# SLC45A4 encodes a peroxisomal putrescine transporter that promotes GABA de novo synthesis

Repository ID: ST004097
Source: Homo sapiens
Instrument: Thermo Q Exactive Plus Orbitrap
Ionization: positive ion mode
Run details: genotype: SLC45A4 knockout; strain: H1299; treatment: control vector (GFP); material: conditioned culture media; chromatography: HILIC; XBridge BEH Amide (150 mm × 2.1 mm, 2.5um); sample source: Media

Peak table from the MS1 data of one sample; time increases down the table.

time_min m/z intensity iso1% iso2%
15.47 495.315 4.6e4 - -
15.47 247.034 4.3e4 - -
15.50 459.806 4.2e4 - -
15.50 104.993 1.6e5 - -
15.50 261.131 5.5e4 - -
15.50 415.780 5.1e4 - -
15.50 650.396 5.0e4 - -
15.50 395.239 4.5e4 - -
15.54 144.928 9.2e4 - -
15.54 186.996 7.7e4 - -
15.54 327.201 4.4e4 - -
15.55 402.234 1.0e5 - -
15.55 197.090 8.2e4 - -
15.55 518.318 8.1e4 - -
15.55 430.265 8.0e4 - -
15.55 724.469 5.1e4 - -
15.55 205.033 4.4e4 - -
15.55 226.165 4.2e4 - -
15.55 119.086 5.7e4 - -
15.55 258.103 4.7e4 - -
15.55 368.255 4.6e4 - -
15.55 459.806 4.4e4 - -
15.55 540.331 4.3e4 - -
15.55 481.819 4.2e4 - -
15.56 302.244 4.4e4 - -
15.56 284.134 5.1e4 - -
15.56 241.148 4.7e4 - -
15.56 448.276 4.7e4 - -
15.56 296.171 4.5e4 - -
15.57 176.997 6.4e4 - -
15.57 407.262 5.4e4 - -
15.57 474.291 8.3e4 - -
15.59 372.223 1.8e5 - -
15.59 267.144 6.7e4 - -
15.59 262.982 7.5e4 - -
15.59 154.086 4.7e4 - -
15.60 135.102 4.3e4 - -
15.60 199.999 7.1e4 - -
15.60 213.160 4.3e4 - -
15.61 219.110 1.4e5 - -
15.61 222.005 1.1e5 - -
15.61 119.086 5.8e4 - -
15.62 247.004 1.5e5 - -
15.62 460.276 9.6e4 - -
15.62 280.954 8.4e4 - -
15.62 152.203 7.9e4 - -
15.62 244.166 7.7e4 - -
15.62 177.038 6.3e4 - -
15.62 446.260 5.9e4 - -
15.62 302.197 4.7e4 - -
15.62 257.933 4.5e4 - -
15.62 358.208 1.8e5 - -
15.62 241.050 1.2e5 - -
15.62 206.028 1.1e5 - -
15.62 183.062 7.0e4 - -
15.62 222.055 6.1e4 - -
15.63 184.046 1.4e5 - -
15.63 200.023 1.4e5 - -
15.63 416.250 1.2e5 - -
15.63 206.078 8.2e4 - -
15.63 240.108 5.8e4 - -
15.63 429.275 5.6e4 - -
15.63 157.975 5.5e4 - -
15.63 342.177 5.1e4 - -
15.63 344.192 4.2e4 - -
15.63 328.197 2.1e5 - -
15.63 225.072 1.6e5 - -
15.63 116.090 9.2e4 - -
15.63 386.239 8.2e4 - -
15.63 342.213 7.9e4 - -
15.63 173.129 5.8e4 - -
15.63 119.086 5.6e4 - -
15.63 300.646 5.3e4 - -
15.63 329.007 4.5e4 - -
15.64 253.128 1.6e5 - -
15.64 127.087 1.3e5 - -
15.64 167.049 1.2e5 - -
15.66 224.149 5.9e4 - -
15.66 175.001 1.7e5 - -
15.66 254.124 1.0e5 - -
15.66 139.012 8.5e4 - -
15.66 131.082 6.1e4 - -
15.66 255.120 5.7e4 - -
15.66 157.170 5.5e4 - -
15.66 200.989 5.4e4 - -
15.66 119.085 5.3e4 - -
15.66 111.017 4.9e4 - -
15.66 246.153 4.4e4 - -
15.67 104.108 1.3e5 - -
15.67 87.067 6.3e4 - -
15.69 119.082 6.8e4 - -
15.69 156.949 6.3e4 - -
15.69 252.171 9.9e4 - -
15.69 481.317 7.6e4 - -
15.69 134.118 6.7e4 - -
15.69 120.102 5.5e4 - -
15.69 211.095 5.5e4 - -
15.69 191.092 4.8e4 - -
15.69 216.160 4.7e4 - -
15.69 415.780 4.6e4 - -
15.70 90.092 1.6e5 - -
15.70 165.076 1.5e5 - -
15.70 113.108 1.4e5 - -
15.70 222.113 7.4e4 - -
15.70 159.113 5.8e4 - -
15.70 386.203 5.7e4 - -
15.70 504.302 5.6e4 - -
15.70 141.102 4.9e4 - -
15.70 142.939 9.2e4 - -
15.71 140.057 5.1e4 - -
15.71 112.040 6.7e4 - -
15.71 162.113 5.7e4 - -
15.71 205.107 5.2e4 - -
15.72 259.115 5.7e4 - -
15.72 95.086 4.3e4 - -
15.73 76.076 5.5e4 - -
15.73 241.105 5.8e4 - -
15.74 121.040 8.6e4 - -
15.74 145.097 7.5e4 - -
15.74 173.082 5.1e4 - -
15.74 197.128 5.1e4 - -
15.74 152.071 1.2e5 - -
15.74 113.035 1.0e5 - -
15.74 75.101 5.4e4 - -
15.75 235.118 1.9e5 - -
15.75 234.170 1.5e5 - -
15.75 298.186 1.3e5 - -
15.75 143.057 1.0e5 - -
15.75 343.647 9.3e4 - -
15.75 160.097 7.8e4 - -
15.75 204.123 6.8e4 - -
15.75 96.056 6.0e4 - -
15.75 503.331 5.9e4 - -
15.75 189.124 5.7e4 - -
15.75 236.150 5.0e4 - -
15.75 150.113 4.9e4 - -
15.75 157.084 4.8e4 - -
15.75 178.073 4.6e4 - -
15.75 154.061 4.4e4 - -
15.76 224.128 2.0e5 - -
15.76 146.081 1.2e5 - -
15.76 138.055 8.5e4 - -
15.76 161.081 8.2e4 - -
15.76 99.045 8.2e4 - -
15.76 175.119 8.0e4 - -
15.76 227.089 7.6e4 - -
15.76 114.067 6.3e4 - -
15.76 147.113 6.2e4 - -
15.76 139.135 5.6e4 - -
15.76 155.076 5.2e4 - -
15.76 191.103 4.6e4 - -
15.76 298.150 8.1e4 - -
15.76 202.144 7.8e4 - -
15.76 158.922 6.0e4 - -
15.77 227.139 1.5e5 - -
15.77 221.140 1.1e5 - -
15.77 262.907 8.0e4 - -
15.77 141.066 6.4e4 - -
15.77 203.053 6.1e4 - -
15.77 280.175 5.6e4 - -
15.77 241.031 4.7e4 - -
15.77 240.925 4.5e4 - -
15.77 141.041 1.5e5 - -
15.77 96.045 1.3e5 - -
15.77 169.086 7.9e4 - -
15.77 103.040 7.2e4 - -
15.77 158.067 6.6e4 - -
15.77 212.129 5.6e4 - -
15.77 395.240 4.8e4 - -
15.77 134.056 4.7e4 - -
15.78 208.118 6.2e4 - -
15.78 211.096 5.6e4 - -
15.78 98.072 4.6e4 - -
15.78 407.263 4.5e4 - -
15.78 194.103 1.7e5 - -
15.78 202.108 5.0e4 - -
15.78 168.066 4.8e4 - -
15.78 161.092 4.5e4 - -
15.79 162.076 1.8e5 - -
15.79 365.106 5.2e4 - -
15.79 176.092 5.0e4 - -
15.80 174.113 1.3e5 - -
15.80 180.087 7.6e4 - -
15.80 182.082 6.0e4 - -
15.80 437.793 4.7e4 - -
15.80 144.066 4.2e4 - -
15.80 114.055 4.2e4 - -
15.81 246.170 4.5e4 - -
15.81 201.037 4.4e4 - -
15.81 178.108 9.0e4 - -
15.81 117.066 6.6e4 - -
15.81 158.081 6.1e4 - -
15.81 143.082 5.3e4 - -
15.81 407.262 4.8e4 - -
15.81 183.113 4.8e4 - -
15.82 116.046 2.3e5 - -
15.82 113.046 1.4e5 - -
15.82 211.097 7.0e4 - -
15.83 90.056 2.1e5 - -
15.83 199.046 6.4e4 - -
